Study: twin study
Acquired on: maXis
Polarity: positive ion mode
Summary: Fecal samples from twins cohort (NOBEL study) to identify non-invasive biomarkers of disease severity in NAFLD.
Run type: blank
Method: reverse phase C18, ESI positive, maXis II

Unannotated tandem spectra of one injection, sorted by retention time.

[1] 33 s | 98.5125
87.0037;112 | 88.0184;112 | 95.0702;82 | 96.0103;999

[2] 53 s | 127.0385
81.0372;163 | 84.9558;127 | 98.0611;98 | 102.9729;94 | 109.0291;999 | 109.0638;94 | 110.0328;119 | 127.0403;742

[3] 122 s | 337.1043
125.1314;68 | 127.0764;47 | 144.0448;73 | 172.0384;94 | 177.0514;47 | 182.9976;47 | 209.9679;35 | 214.0035;47 | 222.0209;112 | 226.9255;35 | 237.0206;59 | 249.9245;56 | 250.9378;32 | 262.0647;53 | 276.0570;62 | 312.9843;120 | 331.2112;47 | 337.1040;999

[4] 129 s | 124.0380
79.0562;134 | 97.9940;125 | 99.9340;91 | 100.0249;112 | 110.0362;138 | 110.8771;48 | 119.0200;125 | 124.0388;999

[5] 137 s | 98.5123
77.9444;91 | 82.9964;98 | 87.0062;999 | 96.0092;264

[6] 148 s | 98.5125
81.9400;62 | 87.0041;71 | 88.0248;82 | 96.0096;999

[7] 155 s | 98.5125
81.0340;96 | 87.0050;999 | 96.0088;519

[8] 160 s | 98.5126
86.0067;109 | 87.0060;100 | 87.0943;105 | 88.0259;138 | 96.0094;999

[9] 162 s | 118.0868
96.0104;120 | 118.0857;999

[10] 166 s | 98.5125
87.0060;191 | 94.0273;131 | 95.0089;94 | 95.8594;41 | 96.0102;999 | 97.0095;131

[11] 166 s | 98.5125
87.0046;124 | 96.0100;999 | 96.1077;113 | 97.0114;91

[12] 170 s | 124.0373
79.0533;84 | 97.0260;116 | 98.0264;102 | 99.0186;84 | 99.0289;116 | 109.0283;127 | 122.0202;84 | 124.0366;999

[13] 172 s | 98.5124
77.0045;119 | 87.0038;235 | 88.0242;111 | 95.0330;111 | 96.0107;999

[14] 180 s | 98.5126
79.0193;79 | 87.0026;172 | 88.0281;158 | 96.0091;999 | 96.1179;39

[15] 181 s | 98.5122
87.0040;380 | 88.0243;111 | 96.0107;999

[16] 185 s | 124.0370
108.9586;73 | 110.0389;150 | 113.9554;102 | 116.0055;130 | 124.0382;999

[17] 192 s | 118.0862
75.0450;103 | 96.0114;84 | 105.5338;50 | 116.5461;111 | 118.0851;999

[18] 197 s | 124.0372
84.9586;58 | 90.9500;70 | 105.0450;70 | 108.0570;53 | 110.0356;88 | 118.0107;85 | 120.9835;70 | 124.0381;999

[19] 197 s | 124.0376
84.9581;100 | 109.0301;162 | 124.0377;999

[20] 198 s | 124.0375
80.0501;108 | 87.0043;148 | 124.0386;999

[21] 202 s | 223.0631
90.9463;89 | 124.0356;74 | 131.1048;100 | 135.1145;130 | 149.0339;119 | 153.0059;115 | 159.9897;97 | 164.9854;85 | 167.0549;48 | 176.0191;71 | 178.9510;93 | 180.9431;123 | 183.9097;82 | 200.0988;115 | 200.9684;52 | 207.0524;97 | 207.1240;56 | 209.0166;182 | 210.0100;89 | 214.9913;123 | 223.0638;999

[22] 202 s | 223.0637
151.0251;47 | 153.0038;58 | 158.0150;61 | 159.9443;50 | 178.9611;47 | 179.0396;67 | 185.1324;64 | 187.9671;67 | 190.0279;75 | 198.9538;39 | 200.0237;67 | 201.0155;64 | 209.0107;255 | 214.9875;97 | 219.0624;75 | 223.0640;999

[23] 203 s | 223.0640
86.0215;134 | 118.9975;329 | 135.0004;999 | 156.9837;292 | 181.1169;146 | 190.9984;292 | 202.0558;183 | 207.0303;292

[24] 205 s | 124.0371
118.0274;94 | 124.0393;999

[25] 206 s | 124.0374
88.0246;125 | 117.9596;96 | 124.0392;999

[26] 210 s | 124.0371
99.9486;88 | 109.0271;50 | 124.0384;999

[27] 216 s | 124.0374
96.0830;57 | 100.0282;111 | 124.0381;999

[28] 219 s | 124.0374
101.0078;69 | 113.9555;63 | 124.0403;999

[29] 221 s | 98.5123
87.0035;432 | 88.0233;98 | 90.0107;122 | 96.0093;999

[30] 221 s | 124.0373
99.9459;118 | 109.0283;84 | 112.0370;34 | 112.1438;65 | 119.0219;59 | 124.0370;999

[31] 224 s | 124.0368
87.0028;122 | 97.0267;122 | 124.0359;999

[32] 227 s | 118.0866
95.5110;152 | 118.0854;999

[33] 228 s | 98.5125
86.0064;169 | 87.0056;493 | 88.0299;120 | 95.0096;80 | 96.0098;999

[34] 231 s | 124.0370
99.9466;127 | 100.9497;94 | 112.0358;98 | 124.0382;999

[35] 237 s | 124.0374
91.0262;108 | 96.0392;78 | 109.0243;98 | 110.0400;91 | 117.9573;88 | 121.0221;102 | 122.0384;132 | 124.0384;999

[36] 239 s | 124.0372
96.0112;111 | 97.0228;107 | 102.0339;104 | 109.0288;133 | 124.0371;999

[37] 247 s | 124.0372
97.0250;117 | 110.0352;157 | 117.9577;85 | 119.0152;85 | 124.0358;999

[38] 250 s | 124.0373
112.0285;188 | 113.9629;83 | 115.9688;110 | 120.0284;175 | 124.0368;999

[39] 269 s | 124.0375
89.0199;75 | 97.0779;163 | 97.1096;69 | 115.9460;44 | 124.0379;999

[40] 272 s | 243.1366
98.9714;49 | 102.9722;78 | 140.9066;68 | 146.0785;104 | 162.0083;75 | 178.0139;71 | 180.0215;58 | 184.0324;55 | 194.0229;68 | 195.0220;97 | 197.0901;71 | 203.2086;68 | 204.0224;71 | 213.0280;88 | 222.0588;71 | 231.1516;94 | 239.0246;42 | 243.1377;999

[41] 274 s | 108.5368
86.0056;79 | 87.0037;170 | 90.9469;94 | 95.0072;98 | 96.0092;999 | 98.0112;121 | 104.0345;94 | 105.0116;121

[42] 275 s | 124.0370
91.9485;90 | 110.0370;90 | 124.0373;999

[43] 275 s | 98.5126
87.0040;189 | 88.0196;95 | 96.0095;999 | 97.0103;95

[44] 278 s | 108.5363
86.0061;637 | 87.0047;999 | 89.9434;166 | 94.9627;206 | 95.0148;353 | 95.0497;118 | 96.0113;607 | 97.1236;313 | 105.0157;764

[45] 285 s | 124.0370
93.0429;97 | 100.0257;113 | 107.0853;129 | 117.9625;97 | 124.0378;999

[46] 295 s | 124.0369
90.9475;88 | 124.0359;999

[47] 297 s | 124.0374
83.0673;107 | 97.0659;91 | 105.9611;45 | 108.9561;103 | 124.0366;999

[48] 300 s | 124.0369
82.0357;177 | 124.0391;999

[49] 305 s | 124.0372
105.0733;66 | 124.0379;999

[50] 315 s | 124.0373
105.0259;66 | 112.0402;55 | 124.0375;999

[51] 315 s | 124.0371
95.0486;110 | 97.0302;130 | 107.0604;79 | 121.0358;98 | 124.0390;999

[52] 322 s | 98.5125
87.0046;400 | 87.0463;109 | 88.0035;241 | 90.9448;118 | 96.0096;999

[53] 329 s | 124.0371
107.0607;90 | 124.0378;999

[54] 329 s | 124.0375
123.0429;169 | 123.0792;88 | 123.0982;81 | 123.1389;110 | 124.0372;999 | 124.0885;504

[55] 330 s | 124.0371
83.0730;94 | 84.9561;78 | 96.0507;56 | 99.9529;84 | 115.0123;109 | 116.9729;128 | 124.0374;999

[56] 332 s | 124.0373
102.9599;94 | 106.0646;98 | 124.0377;999

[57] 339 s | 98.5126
77.9980;103 | 87.0052;336 | 88.0227;90 | 93.0131;166 | 96.0098;999 | 97.0101;242

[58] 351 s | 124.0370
116.9698;86 | 124.0373;999

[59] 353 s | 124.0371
84.0437;90 | 124.0358;999

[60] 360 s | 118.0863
99.0435;105 | 102.5143;75 | 105.5194;123 | 107.0194;101 | 118.0850;999
